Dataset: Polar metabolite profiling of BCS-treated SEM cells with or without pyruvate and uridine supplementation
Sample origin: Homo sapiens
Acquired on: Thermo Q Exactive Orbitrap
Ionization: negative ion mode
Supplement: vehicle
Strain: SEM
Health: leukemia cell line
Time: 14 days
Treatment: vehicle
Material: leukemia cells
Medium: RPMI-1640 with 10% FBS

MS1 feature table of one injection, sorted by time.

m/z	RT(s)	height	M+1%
75.009	20	1.1e6	-
166.054	20	4.7e5	-
121.029	39	7.1e5	-
166.054	41	4.9e5	-
116.928	47	3.3e5	-
166.054	54	4.8e5	-
194.906	65	4.7e5	-
166.054	68	4.8e5	-
272.883	74	1.5e5	-
121.029	82	6.1e5	-
166.054	88	5.0e5	-
166.054	96	5.0e5	-
747.521	102	1.2e6	-
775.556	102	5.4e5	50
865.509	102	4.0e5	49
534.302	102	3.7e5	32
819.522	102	2.8e5	51
867.523	102	2.5e5	-
773.539	102	2.2e5	-
821.536	102	1.9e5	-
619.218	102	1.4e5	-
745.505	102	1.4e5	-
647.250	102	1.2e5	44
581.372	102	8.6e4	60
594.380	102	8.6e4	109
675.282	102	8.3e4	68
580.365	102	6.4e4	60
480.224	102	6.3e4	-
591.185	102	5.8e4	-
673.268	102	5.8e4	-
465.305	103	2.2e5	29
477.289	103	1.5e5	-
834.532	103	1.1e6	65
836.551	103	1.1e6	52
838.567	103	7.9e5	54
913.584	103	4.2e5	48
911.569	103	3.7e5	50
909.554	103	2.2e5	54
456.274	103	2.0e5	30
463.264	103	1.7e5	-
478.292	103	7.9e4	-
496.219	103	7.0e4	-
314.133	103	6.7e4	-
300.117	103	6.6e4	-
629.277	103	6.6e4	-
531.090	103	6.3e4	-
337.205	103	6.1e4	-
474.286	103	6.0e4	-
498.285	103	5.7e4	-
405.768	103	5.4e4	-
393.769	105	4.8e5	-
668.283	105	1.0e5	-
421.226	105	6.9e4	-
449.249	105	6.8e4	-
810.533	105	9.5e5	45
863.571	105	9.2e5	48
786.534	105	9.0e5	46
760.519	105	8.4e5	47
861.556	105	6.6e5	43
748.531	105	6.5e5	42
812.548	105	5.6e5	59
434.309	105	5.6e5	-
98.398	105	3.8e5	-
857.524	105	3.0e5	62
774.538	105	2.7e5	-
162.982	105	1.4e5	-
280.983	105	1.0e5	-
626.274	106	7.1e5	26
328.286	106	3.6e5	-
298.943	106	1.6e5	-
764.529	106	8.8e5	-
183.011	106	8.6e5	-
282.280	106	5.1e5	-
265.148	106	4.1e5	-
300.255	106	1.3e5	-
323.169	108	3.9e5	-
735.175	108	1.1e6	37
721.160	108	7.4e5	-
281.249	108	7.3e5	27
749.194	108	6.9e5	-
742.542	108	6.8e5	42
722.516	108	6.1e5	48
745.561	108	3.3e5	-
438.991	108	3.0e5	-
536.504	108	2.7e5	-
746.515	108	2.1e5	-
79.957	108	1.6e5	-
309.153	109	4.6e5	-
269.248	109	4.1e5	-
224.002	109	1.1e6	-
868.576	109	7.7e5	41
751.554	109	7.4e5	-
765.532	109	4.5e5	-
815.031	109	4.5e5	-
363.978	109	4.3e5	-
295.137	109	3.8e5	-
108.002	109	2.3e5	-
485.991	109	2.2e5	-
277.990	109	2.1e5	-
305.019	110	6.3e5	-
